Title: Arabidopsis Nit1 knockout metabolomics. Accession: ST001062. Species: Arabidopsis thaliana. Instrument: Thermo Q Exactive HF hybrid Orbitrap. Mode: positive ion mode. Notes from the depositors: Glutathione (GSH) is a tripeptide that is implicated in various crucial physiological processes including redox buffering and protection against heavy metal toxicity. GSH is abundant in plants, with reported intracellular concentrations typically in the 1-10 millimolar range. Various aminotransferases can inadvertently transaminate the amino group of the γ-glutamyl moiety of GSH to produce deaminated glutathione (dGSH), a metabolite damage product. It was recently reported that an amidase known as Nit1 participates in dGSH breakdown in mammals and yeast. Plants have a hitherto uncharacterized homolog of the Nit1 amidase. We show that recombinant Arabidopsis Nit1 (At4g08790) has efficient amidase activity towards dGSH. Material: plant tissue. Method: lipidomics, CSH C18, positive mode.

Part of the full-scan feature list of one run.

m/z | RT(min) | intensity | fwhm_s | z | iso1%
424.7942 | 9.92 | 8.8e5 | 3 | 2 | 53
369.3522 | 9.92 | 7.6e5 | 3 | 1 | 36
191.1796 | 9.92 | 7.3e5 | 3 | - | -
411.7865 | 9.92 | 5.8e5 | 5 | 2 | 47
257.2268 | 9.92 | 5.5e5 | 3 | - | -
669.5593 | 9.92 | 4.9e5 | 3 | 1 | 57
205.1956 | 9.92 | 4.9e5 | 3 | - | -
217.1952 | 9.92 | 4.9e5 | 3 | - | -
725.5649 | 9.95 | 6.7e5 | 6 | 1 | 39
477.4465 | 9.98 | 7.7e5 | 5 | - | -
672.6306 | 9.99 | 5.2e5 | 4 | 1 | 39
214.1019 | 10.00 | 1.2e6 | 11 | - | -
812.7296 | 10.00 | 6.1e5 | 6 | 1 | 50
779.6687 | 10.00 | 4.8e5 | 4 | 1 | 65
774.7137 | 10.01 | 9.0e5 | 6 | 1 | 59
317.1153 | 10.01 | 5.6e5 | 6 | - | -
817.6850 | 10.02 | 9.3e5 | 4 | 1 | 58
545.5093 | 10.03 | 3.4e6 | 4 | 1 | 47
414.2704 | 10.04 | 8.3e5 | 7 | 1 | 17
167.0341 | 10.04 | 5.4e5 | 14 | - | -
323.1972 | 10.05 | 5.3e5 | 7 | 1 | 16
846.7563 | 10.06 | 2.4e6 | 4 | 1 | 60
836.7206 | 10.06 | 1.7e6 | 3 | 1 | 21
839.6691 | 10.06 | 1.4e6 | 3 | 1 | 72
904.7463 | 10.06 | 1.2e6 | 5 | 1 | 26
900.7989 | 10.06 | 1.1e6 | 5 | 1 | 36
851.7117 | 10.06 | 1.1e6 | 3 | 1 | 60
131.1626 | 10.07 | 2.5e6 | 8 | - | -
835.7175 | 10.08 | 4.8e6 | 4 | - | -
898.7875 | 10.08 | 3.8e6 | 5 | 1 | 70
709.5910 | 10.08 | 3.6e6 | 4 | 1 | 51
903.7427 | 10.08 | 1.6e6 | 4 | - | -
704.6356 | 10.09 | 5.3e6 | 4 | 1 | 59
683.5752 | 10.10 | 5.2e6 | 5 | 1 | 50
720.6578 | 10.10 | 2.1e6 | 4 | 1 | 18
670.6510 | 10.10 | 1.2e6 | 4 | 1 | 50
725.6135 | 10.11 | 1.2e6 | 4 | - | -
1014.8293 | 10.13 | 3.8e6 | 5 | 1 | 68
214.1019 | 10.13 | 1.2e6 | 5 | - | -
425.4058 | 10.13 | 9.8e5 | 4 | - | -
299.2738 | 10.13 | 5.7e5 | 4 | - | -
203.1796 | 10.13 | 4.8e5 | 4 | - | -
1022.8919 | 10.14 | 1.6e6 | 5 | 1 | 77
1019.7845 | 10.14 | 1.5e6 | 9 | 1 | 65
747.6088 | 10.14 | 7.7e5 | 4 | 1 | 65
685.5822 | 10.14 | 6.0e5 | 5 | 1 | 27
1027.8467 | 10.15 | 9.8e5 | 5 | 1 | 87
924.8030 | 10.15 | 6.5e5 | 5 | 1 | 66
150.0269 | 10.15 | 3.6e6 | 13 | - | -
317.1154 | 10.17 | 4.8e5 | 8 | - | -
681.6347 | 10.18 | 2.1e6 | 4 | 1 | 50
686.6462 | 10.20 | 2.7e6 | 4 | 1 | 52
214.1018 | 10.21 | 1.5e6 | 13 | - | -
754.7297 | 10.22 | 4.9e6 | 4 | 1 | 61
759.6850 | 10.22 | 4.3e6 | 5 | 1 | 52
719.6918 | 10.22 | 7.1e5 | 4 | 1 | 59
425.8020 | 10.22 | 6.9e5 | 6 | - | -
397.3685 | 10.22 | 7.3e5 | 4 | - | -
790.7815 | 10.23 | 3.3e6 | 4 | 1 | 58
999.8155 | 10.25 | 1.5e6 | 4 | 1 | 62
749.6242 | 10.25 | 6.7e5 | 4 | 1 | 55
994.8597 | 10.25 | 2.4e6 | 6 | 1 | 74
144.1750 | 10.25 | 7.3e5 | 51 | - | -
159.0306 | 10.26 | 9.3e5 | 135 | - | -
141.0006 | 10.28 | 3.9e6 | 5 | - | -
996.8667 | 10.29 | 7.2e5 | 6 | - | -
675.6094 | 10.30 | 6.9e5 | 5 | 1 | 52
682.6504 | 10.30 | 4.8e5 | 3 | 1 | 39
1000.8504 | 10.32 | 4.0e6 | 3 | 1 | 74
845.7161 | 10.32 | 2.0e6 | 3 | 1 | 62
173.1556 | 10.32 | 1.1e6 | 4 | 2 | 11
713.5644 | 10.32 | 1.1e6 | 5 | 1 | 53
710.6825 | 10.32 | 8.0e5 | 6 | 1 | 60
1005.8044 | 10.32 | 7.4e5 | 4 | 1 | 70
173.1604 | 10.32 | 6.8e5 | 4 | - | -
285.2581 | 10.32 | 6.2e5 | 4 | - | -
173.4065 | 10.32 | 6.0e5 | 4 | - | -
1072.9875 | 10.32 | 5.3e5 | 3 | - | -
243.2111 | 10.32 | 5.1e5 | 4 | - | -
1071.9849 | 10.32 | 4.8e5 | 3 | - | -
545.5090 | 10.33 | 5.3e6 | 4 | 1 | 44
161.1326 | 10.33 | 6.5e5 | 4 | - | -
299.2737 | 10.33 | 6.5e5 | 3 | 1 | 19
720.6679 | 10.33 | 5.7e5 | 5 | 1 | 53
257.2267 | 10.33 | 5.7e5 | 5 | - | -
944.8287 | 10.33 | 5.9e5 | 3 | 1 | 65
369.3524 | 10.34 | 8.8e5 | 4 | - | -
297.2582 | 10.34 | 5.9e5 | 4 | - | -
141.0006 | 10.35 | 4.3e6 | 11 | - | -
404.7785 | 10.35 | 9.1e5 | 4 | 2 | 45
808.5502 | 10.36 | 9.6e5 | 6 | - | -
191.1796 | 10.36 | 6.4e5 | 4 | - | -
217.1952 | 10.37 | 5.8e5 | 6 | - | -
203.1797 | 10.37 | 8.4e5 | 6 | - | -
247.1669 | 10.37 | 5.4e5 | 142 | - | -
163.1331 | 10.38 | 1.8e6 | 38 | - | -
848.7718 | 10.40 | 2.5e6 | 3 | 1 | 64
477.4464 | 10.41 | 2.4e6 | 4 | 1 | 37
750.7138 | 10.41 | 1.5e6 | 4 | 1 | 65
853.7272 | 10.41 | 1.2e6 | 3 | 1 | 72
